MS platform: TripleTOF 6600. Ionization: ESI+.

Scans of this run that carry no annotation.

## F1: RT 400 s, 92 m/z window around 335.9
[281.049,100%]|[297.079,75%]|[301.139,41%]|[282.048,30%]|[298.079,21%]|[299.065,18%]|[283.046,16%]|[308.086,14%]|[313.903,13%]|[367.229,13%]|[325.199,12%]|[371.101,10%]|[355.067,8%]|[272.874,8%]

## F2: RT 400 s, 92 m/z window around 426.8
[201.121,100%]|[420.181,99%]|[420.516,54%]|[425.506,52%]|[515.713,48%]|[425.840,28%]|[516.210,25%]|[420.847,22%]|[523.703,19%]|[415.522,18%]|[229.116,18%]|[415.191,14%]|[507.720,13%]|[132.099,13%]

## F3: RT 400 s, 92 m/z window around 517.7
[516.337,100%]|[517.341,24%]|[367.232,13%]|[385.242,11%]|[187.105,10%]|[318.200,9%]|[286.172,8%]|[199.142,7%]|[268.163,6%]|[538.316,5%]|[504.261,5%]|[171.146,4%]|[518.343,4%]|[159.110,4%]

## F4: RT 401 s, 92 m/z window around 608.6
[504.262,100%]|[629.768,86%]|[357.174,85%]|[417.232,75%]|[201.121,62%]|[804.353,54%]|[630.267,53%]|[733.368,49%]|[621.784,43%]|[717.323,39%]|[233.147,39%]|[488.215,36%]|[589.261,34%]|[610.796,33%]

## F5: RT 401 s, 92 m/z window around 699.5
[263.137,100%]|[733.367,87%]|[756.797,80%]|[227.099,72%]|[717.328,56%]|[869.846,52%]|[870.354,50%]|[757.310,47%]|[662.832,44%]|[471.279,43%]|[682.666,42%]|[716.685,40%]|[683.003,37%]|[671.340,37%]

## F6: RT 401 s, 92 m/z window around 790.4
[831.396,100%]|[832.411,99%]|[831.903,75%]|[832.755,53%]|[817.210,50%]|[833.093,33%]|[480.287,25%]|[751.384,22%]|[833.422,17%]|[751.879,17%]|[818.219,15%]|[302.114,15%]|[804.359,14%]|[832.899,13%]

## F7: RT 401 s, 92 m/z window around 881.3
[715.281,100%]|[613.339,54%]|[752.344,51%]|[716.278,23%]|[614.344,19%]|[731.258,18%]|[753.347,16%]|[650.396,12%]|[263.135,12%]|[864.398,11%]|[717.278,9%]|[789.407,8%]|[817.210,8%]|[754.348,6%]

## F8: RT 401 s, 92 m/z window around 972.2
[1017.544,100%]|[1018.540,47%]|[837.918,22%]|[651.405,21%]|[1011.393,20%]|[1019.554,19%]|[948.453,19%]|[1014.444,18%]|[1017.615,17%]|[740.528,16%]|[990.366,16%]|[1015.361,16%]|[988.427,16%]|[650.390,14%]

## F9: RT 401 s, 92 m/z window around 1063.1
[560.297,100%]|[1034.532,76%]|[1047.495,71%]|[1038.556,71%]|[561.304,71%]|[1039.541,68%]|[1097.620,68%]|[1100.565,62%]|[936.279,62%]|[902.374,61%]|[1037.573,61%]|[1034.432,61%]|[546.274,59%]|[1035.510,58%]

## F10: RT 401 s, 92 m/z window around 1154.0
[530.300,100%]|[1083.479,93%]|[1069.518,83%]|[1084.469,80%]|[1162.633,76%]|[1078.445,73%]|[1054.565,72%]|[921.493,67%]|[1181.741,62%]|[864.469,59%]|[1053.590,59%]|[1041.300,59%]|[1022.448,58%]|[560.300,57%]

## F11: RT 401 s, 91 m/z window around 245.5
[258.671,100%]|[223.060,62%]|[149.020,43%]|[279.158,40%]|[182.959,35%]|[217.104,35%]|[267.059,35%]|[281.048,32%]|[223.986,30%]|[277.641,30%]|[259.171,28%]|[367.229,27%]|[207.028,26%]|[205.083,25%]

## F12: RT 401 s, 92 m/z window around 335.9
[281.049,100%]|[297.080,77%]|[301.137,42%]|[282.048,30%]|[298.079,21%]|[308.085,19%]|[299.060,15%]|[313.903,15%]|[283.046,15%]|[299.078,11%]|[325.201,11%]|[371.097,10%]|[300.876,9%]|[355.066,9%]

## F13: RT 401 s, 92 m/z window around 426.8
[201.120,100%]|[420.178,68%]|[515.709,48%]|[425.508,46%]|[420.509,27%]|[513.783,23%]|[229.115,20%]|[425.841,20%]|[516.208,20%]|[132.100,19%]|[420.852,18%]|[233.160,16%]|[514.284,15%]|[426.174,13%]

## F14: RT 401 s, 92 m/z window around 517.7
[516.336,100%]|[517.339,26%]|[367.231,15%]|[441.796,12%]|[187.104,12%]|[385.241,11%]|[318.200,11%]|[445.792,11%]|[286.173,8%]|[199.141,8%]|[268.163,7%]|[171.146,6%]|[538.314,6%]|[449.786,5%]

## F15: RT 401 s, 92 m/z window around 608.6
[504.263,100%]|[417.231,86%]|[357.174,84%]|[629.768,78%]|[201.121,73%]|[624.813,62%]|[684.364,60%]|[630.270,57%]|[804.353,54%]|[624.569,53%]|[733.363,51%]|[233.146,42%]|[187.141,39%]|[625.068,39%]

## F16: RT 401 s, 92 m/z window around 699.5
[263.135,100%]|[716.345,67%]|[716.686,62%]|[1109.532,48%]|[480.286,46%]|[227.100,42%]|[682.665,40%]|[717.013,40%]|[682.995,33%]|[733.370,30%]|[136.073,28%]|[199.106,27%]|[1110.534,25%]|[717.345,25%]

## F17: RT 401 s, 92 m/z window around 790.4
[832.415,100%]|[831.396,76%]|[831.897,66%]|[832.742,61%]|[817.216,59%]|[833.083,45%]|[833.419,27%]|[832.780,25%]|[472.269,18%]|[818.226,18%]|[613.331,16%]|[1162.546,16%]|[480.285,15%]|[751.381,14%]

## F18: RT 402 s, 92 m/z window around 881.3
[715.272,100%]|[613.342,80%]|[752.339,55%]|[650.401,24%]|[716.279,23%]|[753.348,18%]|[263.137,16%]|[614.337,13%]|[472.275,11%]|[789.408,10%]|[629.309,9%]|[717.264,9%]|[754.346,9%]|[716.305,9%]

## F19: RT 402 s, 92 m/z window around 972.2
[651.405,100%]|[1018.565,88%]|[991.925,81%]|[990.415,68%]|[821.937,67%]|[838.400,63%]|[993.486,60%]|[1017.530,58%]|[843.421,58%]|[837.902,58%]|[804.349,57%]|[682.498,57%]|[749.315,55%]|[737.216,54%]

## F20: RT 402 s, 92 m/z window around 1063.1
[1074.522,100%]|[1036.534,86%]|[1052.506,75%]|[922.174,73%]|[746.364,66%]|[1051.487,60%]|[1002.432,59%]|[1193.544,57%]|[1108.493,55%]|[1107.497,55%]|[1075.033,55%]|[849.479,54%]|[1038.558,54%]|[816.635,53%]

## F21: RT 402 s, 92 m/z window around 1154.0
[981.988,100%]|[906.500,89%]|[946.446,83%]|[947.380,76%]|[906.400,74%]|[1018.552,71%]|[1010.331,70%]|[988.298,69%]|[981.920,69%]|[870.483,69%]|[944.559,68%]|[916.479,67%]|[902.365,66%]|[841.422,64%]

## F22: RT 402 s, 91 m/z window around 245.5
[223.062,100%]|[182.959,54%]|[279.158,52%]|[258.672,50%]|[223.985,50%]|[281.049,50%]|[149.020,45%]|[267.061,43%]|[207.029,41%]|[208.940,31%]|[205.083,30%]|[217.103,29%]|[239.085,27%]|[141.957,26%]

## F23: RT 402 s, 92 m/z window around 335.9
[281.049,100%]|[297.081,59%]|[301.141,40%]|[299.070,24%]|[282.049,23%]|[283.046,19%]|[298.082,17%]|[308.084,14%]|[355.066,10%]|[258.867,7%]|[371.098,7%]|[272.878,7%]|[313.905,7%]|[325.201,5%]

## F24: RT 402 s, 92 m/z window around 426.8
[201.121,100%]|[515.709,61%]|[420.182,57%]|[420.514,40%]|[513.783,39%]|[429.576,31%]|[425.838,30%]|[233.163,29%]|[425.505,28%]|[449.784,25%]|[132.100,20%]|[441.801,19%]|[229.115,19%]|[413.211,19%]

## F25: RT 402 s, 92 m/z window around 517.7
[516.337,100%]|[441.799,29%]|[517.339,26%]|[445.792,22%]|[700.838,21%]|[533.604,21%]|[533.937,21%]|[199.141,18%]|[171.147,16%]|[367.233,15%]|[187.104,15%]|[385.240,15%]|[701.343,14%]|[286.171,13%]

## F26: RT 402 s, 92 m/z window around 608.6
[624.815,100%]|[504.261,83%]|[357.173,79%]|[624.570,77%]|[187.141,77%]|[684.363,71%]|[417.230,71%]|[739.713,68%]|[740.049,60%]|[201.120,60%]|[629.770,57%]|[472.275,56%]|[740.385,55%]|[804.354,50%]

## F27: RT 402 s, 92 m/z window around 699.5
[716.685,100%]|[716.346,99%]|[717.019,65%]|[480.286,32%]|[717.356,28%]|[263.138,23%]|[682.673,21%]|[861.416,17%]|[227.099,17%]|[199.105,13%]|[1162.546,12%]|[254.191,12%]|[948.444,12%]|[683.009,12%]

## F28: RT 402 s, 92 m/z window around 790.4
[832.414,100%]|[832.763,65%]|[817.217,60%]|[831.403,49%]|[831.905,42%]|[811.426,33%]|[833.416,31%]|[833.079,22%]|[800.407,21%]|[613.332,21%]|[480.290,20%]|[833.103,17%]|[799.902,17%]|[811.756,16%]

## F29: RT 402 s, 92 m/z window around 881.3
[715.271,100%]|[613.338,52%]|[752.342,52%]|[716.268,32%]|[1024.541,20%]|[263.138,18%]|[753.333,17%]|[614.332,17%]|[717.285,16%]|[789.413,15%]|[844.382,15%]|[650.397,14%]|[843.383,14%]|[845.381,12%]

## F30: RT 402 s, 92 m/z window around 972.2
[1018.545,100%]|[817.599,70%]|[732.587,66%]|[822.483,65%]|[651.404,62%]|[742.571,62%]|[838.412,60%]|[771.544,60%]|[834.682,60%]|[1010.595,55%]|[756.471,55%]|[173.127,55%]|[650.410,53%]|[761.515,53%]

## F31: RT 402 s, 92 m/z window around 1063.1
[1074.530,100%]|[1075.027,92%]|[1074.022,92%]|[480.287,60%]|[1037.563,56%]|[1075.526,45%]|[787.381,38%]|[885.413,38%]|[842.739,35%]|[829.417,33%]|[884.441,33%]|[1163.555,30%]|[690.731,30%]|[861.436,30%]

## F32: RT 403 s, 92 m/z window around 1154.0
[914.381,100%]|[1116.487,88%]|[1025.510,79%]|[983.510,78%]|[968.448,77%]|[1156.710,75%]|[889.442,74%]|[798.477,70%]|[996.314,70%]|[922.515,67%]|[920.241,67%]|[886.548,66%]|[841.551,64%]|[1069.467,63%]

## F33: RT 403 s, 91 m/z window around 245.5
[223.060,100%]|[223.986,44%]|[279.157,41%]|[267.058,41%]|[182.960,41%]|[149.021,40%]|[281.048,39%]|[205.083,28%]|[269.956,27%]|[190.932,27%]|[207.029,27%]|[230.887,27%]|[214.914,26%]|[141.957,25%]

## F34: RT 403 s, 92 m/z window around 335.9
[281.047,100%]|[297.079,87%]|[301.137,33%]|[282.049,31%]|[299.069,29%]|[298.081,22%]|[283.046,15%]|[313.908,13%]|[308.085,12%]|[355.066,12%]|[371.100,11%]|[300.875,9%]|[325.201,8%]|[302.142,7%]

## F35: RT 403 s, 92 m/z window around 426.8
[201.118,100%]|[513.785,72%]|[420.183,68%]|[441.799,61%]|[429.580,59%]|[449.789,55%]|[429.909,54%]|[233.161,50%]|[445.794,42%]|[515.707,41%]|[413.206,40%]|[425.508,38%]|[514.288,37%]|[413.802,33%]

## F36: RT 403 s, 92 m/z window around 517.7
[516.335,100%]|[441.800,64%]|[700.835,48%]|[533.602,46%]|[533.937,46%]|[445.790,44%]|[701.338,43%]|[171.146,31%]|[199.141,29%]|[517.340,26%]|[443.799,23%]|[442.800,21%]|[534.273,21%]|[367.230,19%]

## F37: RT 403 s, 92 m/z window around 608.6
[740.045,100%]|[187.141,86%]|[739.711,79%]|[740.384,58%]|[417.231,56%]|[201.120,55%]|[684.362,55%]|[783.438,51%]|[504.261,51%]|[357.174,49%]|[555.286,47%]|[629.771,41%]|[215.137,40%]|[472.266,36%]

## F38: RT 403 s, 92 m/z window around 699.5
[716.350,100%]|[716.687,78%]|[717.019,47%]|[480.286,28%]|[717.354,22%]|[861.413,12%]|[683.007,11%]|[254.192,10%]|[1162.546,9%]|[682.668,9%]|[227.100,9%]|[948.448,9%]|[860.911,9%]|[199.104,9%]

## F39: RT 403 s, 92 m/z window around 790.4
[832.420,100%]|[811.096,42%]|[800.403,40%]|[811.433,37%]|[833.089,36%]|[832.771,34%]|[831.905,34%]|[817.213,34%]|[799.911,31%]|[831.411,26%]|[833.418,26%]|[129.100,22%]|[1155.562,20%]|[654.374,19%]

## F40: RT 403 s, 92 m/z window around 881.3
[715.284,100%]|[752.347,58%]|[613.330,46%]|[472.280,33%]|[716.290,33%]|[650.407,32%]|[613.354,31%]|[882.420,30%]|[839.780,30%]|[759.381,29%]|[745.593,28%]|[654.385,27%]|[701.278,27%]|[754.343,26%]

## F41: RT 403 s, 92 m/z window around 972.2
[778.492,100%]|[837.399,78%]|[1009.514,74%]|[952.529,66%]|[1010.006,65%]|[1011.023,63%]|[934.438,60%]|[838.411,60%]|[975.395,59%]|[917.394,49%]|[737.603,49%]|[860.325,47%]|[471.277,47%]|[1010.493,46%]

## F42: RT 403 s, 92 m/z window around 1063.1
[1074.520,100%]|[1074.014,88%]|[1075.016,46%]|[480.294,39%]|[1075.055,34%]|[1074.057,31%]|[1162.551,27%]|[1053.439,24%]|[427.221,24%]|[882.533,23%]|[1036.494,22%]|[787.351,22%]|[948.460,20%]|[985.478,20%]

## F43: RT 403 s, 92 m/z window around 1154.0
[1116.503,100%]|[813.467,67%]|[972.518,67%]|[1052.520,62%]|[1008.356,61%]|[916.022,58%]|[860.605,56%]|[1049.481,55%]|[800.376,54%]|[944.386,53%]|[944.470,53%]|[1067.458,52%]|[927.369,52%]|[992.366,50%]

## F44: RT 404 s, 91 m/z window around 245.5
[223.061,100%]|[281.048,68%]|[279.155,59%]|[182.959,51%]|[223.986,50%]|[205.083,50%]|[149.021,45%]|[217.104,42%]|[207.029,40%]|[267.059,40%]|[269.957,33%]|[230.887,28%]|[214.913,28%]|[271.952,26%]

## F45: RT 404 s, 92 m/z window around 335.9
[281.048,100%]|[297.079,74%]|[301.139,33%]|[282.048,27%]|[298.082,20%]|[299.059,19%]|[283.045,17%]|[308.088,13%]|[313.904,12%]|[299.076,11%]|[355.069,11%]|[371.097,10%]|[272.877,8%]|[325.202,7%]

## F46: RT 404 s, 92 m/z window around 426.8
[201.120,100%]|[515.717,69%]|[449.782,60%]|[513.784,57%]|[429.573,55%]|[445.793,54%]|[459.274,54%]|[441.800,50%]|[371.795,49%]|[432.887,48%]|[442.797,44%]|[233.161,44%]|[399.343,41%]|[435.812,41%]

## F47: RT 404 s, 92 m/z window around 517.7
[441.798,100%]|[516.336,79%]|[445.794,67%]|[700.832,44%]|[533.943,39%]|[442.797,32%]|[533.600,30%]|[171.145,29%]|[701.336,27%]|[199.142,26%]|[443.797,25%]|[680.849,24%]|[547.250,23%]|[533.620,23%]

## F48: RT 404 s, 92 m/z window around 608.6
[187.141,100%]|[739.711,89%]|[740.044,77%]|[740.388,71%]|[417.235,58%]|[504.262,57%]|[811.817,45%]|[868.363,44%]|[201.121,44%]|[215.136,42%]|[357.173,38%]|[555.291,37%]|[132.100,36%]|[868.865,35%]

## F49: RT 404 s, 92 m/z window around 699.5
[716.351,100%]|[716.686,84%]|[717.018,49%]|[480.287,33%]|[717.357,22%]|[673.334,16%]|[861.415,14%]|[673.667,12%]|[860.908,11%]|[199.105,11%]|[1162.555,11%]|[948.444,11%]|[254.192,10%]|[227.099,9%]

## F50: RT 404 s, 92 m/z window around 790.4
[832.419,100%]|[811.430,97%]|[832.742,86%]|[812.093,81%]|[831.407,78%]|[799.900,73%]|[472.273,66%]|[187.143,65%]|[129.102,63%]|[800.424,61%]|[811.759,59%]|[1045.523,59%]|[811.113,56%]|[800.398,56%]

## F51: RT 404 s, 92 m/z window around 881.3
[715.287,100%]|[881.399,69%]|[857.044,64%]|[201.120,63%]|[630.280,63%]|[629.287,61%]|[871.457,57%]|[847.368,54%]|[843.365,52%]|[897.433,51%]|[730.567,51%]|[869.368,51%]|[861.386,50%]|[856.333,50%]

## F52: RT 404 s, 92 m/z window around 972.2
[1009.498,100%]|[994.489,48%]|[838.432,48%]|[471.283,48%]|[845.910,42%]|[1009.989,41%]|[1010.013,39%]|[1018.566,38%]|[992.455,38%]|[874.320,37%]|[227.101,36%]|[879.468,30%]|[480.290,30%]|[832.529,29%]

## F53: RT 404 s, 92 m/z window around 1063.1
[1058.484,100%]|[1074.526,96%]|[1074.033,58%]|[1075.046,40%]|[480.288,38%]|[1059.482,30%]|[1075.515,30%]|[1075.004,26%]|[1085.495,23%]|[1082.479,22%]|[949.474,22%]|[985.496,21%]|[812.331,20%]|[696.347,20%]

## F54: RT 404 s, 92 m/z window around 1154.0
[1090.849,100%]|[861.432,97%]|[1121.430,92%]|[1073.439,90%]|[842.140,80%]|[944.354,76%]|[935.436,76%]|[1147.518,75%]|[888.366,74%]|[998.149,70%]|[998.917,70%]|[954.411,68%]|[948.481,68%]|[915.316,67%]

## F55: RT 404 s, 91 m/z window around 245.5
[223.061,100%]|[279.155,64%]|[182.960,63%]|[281.046,60%]|[149.020,58%]|[223.986,57%]|[205.082,46%]|[217.105,45%]|[267.063,38%]|[207.029,37%]|[230.886,34%]|[269.957,32%]|[208.942,32%]|[239.086,32%]

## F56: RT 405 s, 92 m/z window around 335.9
[281.048,100%]|[297.080,78%]|[301.138,43%]|[282.050,27%]|[299.067,26%]|[298.077,22%]|[283.045,18%]|[308.087,16%]|[371.095,11%]|[313.904,10%]|[355.065,9%]|[258.866,8%]|[298.875,6%]|[300.874,6%]

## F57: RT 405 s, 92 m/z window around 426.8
[439.186,100%]|[201.120,86%]|[441.798,85%]|[513.784,70%]|[515.713,70%]|[449.789,65%]|[445.787,60%]|[233.164,58%]|[120.078,56%]|[425.511,54%]|[430.886,53%]|[258.141,53%]|[132.100,53%]|[399.345,52%]

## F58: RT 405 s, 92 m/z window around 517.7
[441.800,100%]|[445.794,67%]|[516.334,62%]|[442.796,35%]|[171.148,27%]|[443.796,24%]|[648.268,24%]|[371.795,23%]|[446.795,22%]|[199.140,21%]|[700.839,20%]|[459.811,20%]|[482.823,19%]|[529.744,17%]

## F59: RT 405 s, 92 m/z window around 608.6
[811.819,100%]|[868.365,90%]|[868.863,81%]|[812.320,71%]|[132.099,55%]|[812.820,50%]|[869.363,46%]|[698.772,44%]|[740.047,40%]|[187.142,32%]|[171.147,31%]|[205.095,31%]|[227.101,29%]|[188.067,29%]

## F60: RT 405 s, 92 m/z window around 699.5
[716.352,100%]|[716.684,82%]|[717.013,44%]|[673.336,31%]|[480.288,31%]|[673.675,24%]|[717.348,21%]|[861.412,16%]|[674.009,14%]|[1162.537,12%]|[199.104,11%]|[860.918,11%]|[948.434,10%]|[254.192,9%]

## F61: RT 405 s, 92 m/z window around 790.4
[811.428,100%]|[811.760,73%]|[832.423,61%]|[831.907,54%]|[816.420,51%]|[472.271,47%]|[694.636,44%]|[129.099,44%]|[187.147,43%]|[770.363,43%]|[811.096,43%]|[659.675,42%]|[831.410,41%]|[759.368,41%]

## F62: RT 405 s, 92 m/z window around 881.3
[891.363,100%]|[744.563,94%]|[726.545,73%]|[227.098,72%]|[668.274,66%]|[857.315,64%]|[1162.504,62%]|[739.709,62%]|[650.399,60%]|[756.490,60%]|[895.409,60%]|[747.475,59%]|[869.339,59%]|[716.270,58%]

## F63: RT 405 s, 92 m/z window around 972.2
[471.282,100%]|[874.305,93%]|[1010.512,79%]|[227.100,64%]|[955.905,62%]|[993.513,58%]|[945.395,57%]|[934.926,50%]|[994.501,49%]|[934.399,49%]|[935.888,47%]|[944.905,41%]|[1009.495,41%]|[978.347,39%]

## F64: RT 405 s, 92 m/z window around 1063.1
[1058.482,100%]|[1059.484,59%]|[1074.527,53%]|[1074.019,40%]|[1058.536,33%]|[1163.538,32%]|[1075.001,30%]|[480.282,29%]|[806.598,28%]|[1085.997,26%]|[1060.491,25%]|[1096.004,22%]|[1074.048,21%]|[1037.519,20%]

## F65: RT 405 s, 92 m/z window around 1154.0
[877.312,100%]|[963.947,87%]|[1039.528,82%]|[932.376,77%]|[725.523,76%]|[832.460,73%]|[1115.558,70%]|[945.195,69%]|[938.677,69%]|[937.436,69%]|[1030.434,68%]|[856.927,66%]|[956.319,65%]|[831.741,65%]

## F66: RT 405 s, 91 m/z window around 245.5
[267.060,100%]|[223.061,88%]|[182.959,62%]|[223.985,54%]|[279.156,52%]|[149.021,50%]|[217.103,50%]|[281.048,50%]|[207.028,41%]|[205.082,40%]|[249.050,33%]|[241.067,30%]|[141.956,28%]|[208.942,28%]

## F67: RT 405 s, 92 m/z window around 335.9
[281.047,100%]|[297.078,65%]|[301.137,36%]|[299.063,27%]|[298.081,23%]|[282.050,23%]|[283.045,17%]|[308.087,16%]|[371.098,15%]|[313.901,14%]|[355.066,9%]|[272.872,8%]|[331.135,8%]|[366.146,8%]

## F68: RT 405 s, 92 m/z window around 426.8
[449.785,100%]|[445.795,82%]|[441.795,81%]|[439.189,75%]|[201.121,75%]|[166.083,70%]|[445.123,69%]|[132.100,58%]|[473.706,58%]|[713.339,57%]|[399.342,56%]|[442.798,56%]|[371.787,55%]|[420.176,53%]

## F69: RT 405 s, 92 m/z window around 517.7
[441.798,100%]|[445.791,45%]|[442.797,43%]|[516.333,40%]|[171.147,32%]|[371.793,28%]|[443.797,26%]|[648.272,25%]|[540.736,25%]|[529.750,22%]|[534.227,20%]|[541.236,18%]|[476.942,17%]|[199.143,15%]

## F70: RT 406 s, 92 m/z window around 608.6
[868.364,100%]|[811.825,96%]|[812.326,85%]|[868.867,73%]|[132.100,50%]|[812.825,48%]|[869.364,44%]|[698.771,42%]|[205.094,31%]|[699.276,28%]|[188.068,25%]|[171.146,25%]|[245.184,24%]|[227.099,24%]

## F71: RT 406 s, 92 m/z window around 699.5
[716.349,100%]|[716.685,70%]|[717.016,50%]|[480.287,39%]|[673.336,31%]|[673.672,29%]|[861.416,18%]|[717.351,17%]|[199.105,15%]|[671.245,15%]|[674.007,14%]|[569.306,13%]|[860.916,12%]|[1162.534,12%]

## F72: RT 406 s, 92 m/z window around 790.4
[811.426,100%]|[811.763,78%]|[472.275,43%]|[1109.088,40%]|[772.436,39%]|[187.140,38%]|[783.410,37%]|[812.106,37%]|[832.429,36%]|[820.463,35%]|[811.092,34%]|[675.595,33%]|[716.202,33%]|[173.123,33%]

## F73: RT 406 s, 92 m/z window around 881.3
[881.917,100%]|[923.372,74%]|[749.631,71%]|[900.389,71%]|[878.400,70%]|[687.661,59%]|[480.290,53%]|[916.390,52%]|[845.358,52%]|[878.429,51%]|[882.910,49%]|[901.383,48%]|[861.421,47%]|[767.458,46%]

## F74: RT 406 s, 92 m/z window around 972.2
[471.275,100%]|[874.316,77%]|[227.098,64%]|[944.905,53%]|[934.413,52%]|[945.401,49%]|[993.499,49%]|[639.363,46%]|[953.386,46%]|[933.915,43%]|[340.179,42%]|[856.302,41%]|[1015.487,37%]|[806.476,35%]

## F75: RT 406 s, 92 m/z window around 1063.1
[1058.479,100%]|[1059.480,52%]|[1060.494,37%]|[1074.016,29%]|[1042.482,21%]|[1074.517,20%]|[819.375,17%]|[1041.454,15%]|[829.440,14%]|[1075.019,14%]|[923.356,14%]|[761.374,14%]|[1096.451,14%]|[1085.517,14%]

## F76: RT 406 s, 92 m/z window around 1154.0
[1161.601,100%]|[1161.632,86%]|[1162.640,79%]|[923.500,74%]|[1014.329,71%]|[1162.613,69%]|[1105.502,67%]|[999.248,64%]|[893.338,64%]|[978.287,63%]|[1176.552,62%]|[1162.696,62%]|[1017.390,58%]|[969.450,57%]

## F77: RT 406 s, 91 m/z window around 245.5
[223.062,100%]|[241.067,82%]|[279.155,59%]|[182.961,55%]|[223.986,54%]|[281.048,53%]|[207.030,53%]|[267.062,44%]|[217.104,43%]|[149.021,39%]|[205.084,35%]|[230.888,31%]|[214.914,30%]|[141.956,29%]

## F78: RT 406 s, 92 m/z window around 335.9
[281.048,100%]|[297.079,71%]|[301.138,37%]|[299.066,32%]|[282.049,29%]|[306.122,18%]|[298.081,18%]|[283.047,17%]|[170.057,14%]|[120.079,14%]|[308.085,13%]|[371.096,13%]|[313.902,12%]|[355.067,11%]

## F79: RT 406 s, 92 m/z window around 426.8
[713.333,100%]|[166.084,98%]|[439.709,97%]|[458.685,56%]|[440.210,52%]|[450.701,48%]|[614.262,44%]|[714.332,39%]|[120.079,33%]|[459.187,22%]|[696.306,22%]|[400.527,21%]|[447.224,21%]|[466.666,21%]

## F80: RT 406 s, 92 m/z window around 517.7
[441.796,100%]|[445.793,65%]|[442.797,40%]|[171.146,23%]|[516.340,22%]|[443.796,21%]|[477.191,20%]|[529.754,19%]|[541.239,19%]|[449.789,18%]|[371.791,18%]|[540.740,17%]|[459.811,16%]|[482.825,14%]

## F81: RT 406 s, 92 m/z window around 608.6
[581.317,100%]|[820.456,92%]|[811.822,83%]|[919.526,79%]|[868.864,74%]|[868.363,68%]|[812.323,67%]|[243.106,53%]|[581.816,53%]|[132.099,44%]|[812.821,41%]|[869.365,40%]|[821.461,35%]|[920.529,34%]

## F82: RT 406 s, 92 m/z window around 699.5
[716.689,100%]|[716.351,95%]|[713.333,57%]|[480.287,48%]|[673.339,48%]|[717.015,44%]|[673.677,40%]|[717.343,37%]|[671.245,26%]|[714.340,21%]|[696.306,21%]|[569.310,19%]|[254.192,19%]|[227.101,19%]

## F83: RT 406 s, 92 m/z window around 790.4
[820.453,100%]|[811.440,84%]|[831.408,79%]|[821.454,65%]|[811.097,63%]|[799.404,58%]|[1110.066,57%]|[800.416,57%]|[812.309,49%]|[640.589,48%]|[811.407,48%]|[173.127,46%]|[923.339,44%]|[470.180,43%]

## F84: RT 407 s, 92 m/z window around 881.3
[878.416,100%]|[900.390,55%]|[893.447,43%]|[879.415,39%]|[713.337,37%]|[915.413,31%]|[564.277,25%]|[901.399,25%]|[714.337,24%]|[916.359,22%]|[696.307,20%]|[602.311,19%]|[894.444,18%]|[485.233,16%]

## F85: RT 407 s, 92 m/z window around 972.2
[471.277,100%]|[993.501,79%]|[857.335,75%]|[874.309,51%]|[935.895,49%]|[340.188,45%]|[227.099,43%]|[952.886,35%]|[1017.538,34%]|[956.408,34%]|[994.522,33%]|[933.907,32%]|[875.315,32%]|[955.909,30%]

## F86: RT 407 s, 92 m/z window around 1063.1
[1058.483,100%]|[954.313,50%]|[923.385,42%]|[916.349,41%]|[1059.491,34%]|[939.318,31%]|[1058.530,30%]|[1011.240,28%]|[932.326,28%]|[901.389,28%]|[926.358,27%]|[1059.466,27%]|[862.365,26%]|[1059.523,26%]

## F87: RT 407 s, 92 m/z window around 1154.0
[1161.627,100%]|[1162.626,87%]|[1163.630,31%]|[1164.658,24%]|[1183.594,22%]|[1185.601,16%]|[1184.616,16%]|[1031.255,14%]|[1183.627,9%]|[519.294,8%]|[1063.515,7%]|[1015.528,7%]|[620.345,7%]|[916.355,7%]

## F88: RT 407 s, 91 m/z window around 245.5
[241.066,100%]|[223.060,80%]|[182.959,55%]|[223.987,44%]|[279.158,38%]|[267.060,38%]|[281.048,37%]|[149.020,36%]|[217.104,33%]|[141.956,30%]|[207.031,28%]|[205.082,25%]|[208.942,23%]|[214.914,21%]

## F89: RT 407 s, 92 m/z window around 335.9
[306.125,100%]|[281.049,61%]|[297.080,46%]|[306.462,45%]|[311.455,42%]|[311.130,38%]|[170.058,35%]|[301.136,34%]|[300.793,30%]|[300.447,30%]|[120.078,27%]|[365.643,26%]|[306.795,18%]|[301.463,14%]

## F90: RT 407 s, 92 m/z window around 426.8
[439.710,100%]|[713.335,85%]|[166.084,69%]|[458.685,50%]|[440.212,46%]|[450.698,41%]|[614.263,34%]|[714.333,34%]|[447.221,29%]|[459.186,25%]|[120.078,22%]|[466.678,21%]|[466.194,21%]|[451.201,20%]

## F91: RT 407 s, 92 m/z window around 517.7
[441.799,100%]|[445.791,67%]|[442.798,39%]|[477.661,35%]|[443.798,24%]|[485.645,24%]|[371.792,24%]|[516.331,22%]|[459.812,22%]|[449.787,18%]|[171.148,17%]|[482.829,16%]|[130.062,16%]|[439.800,15%]
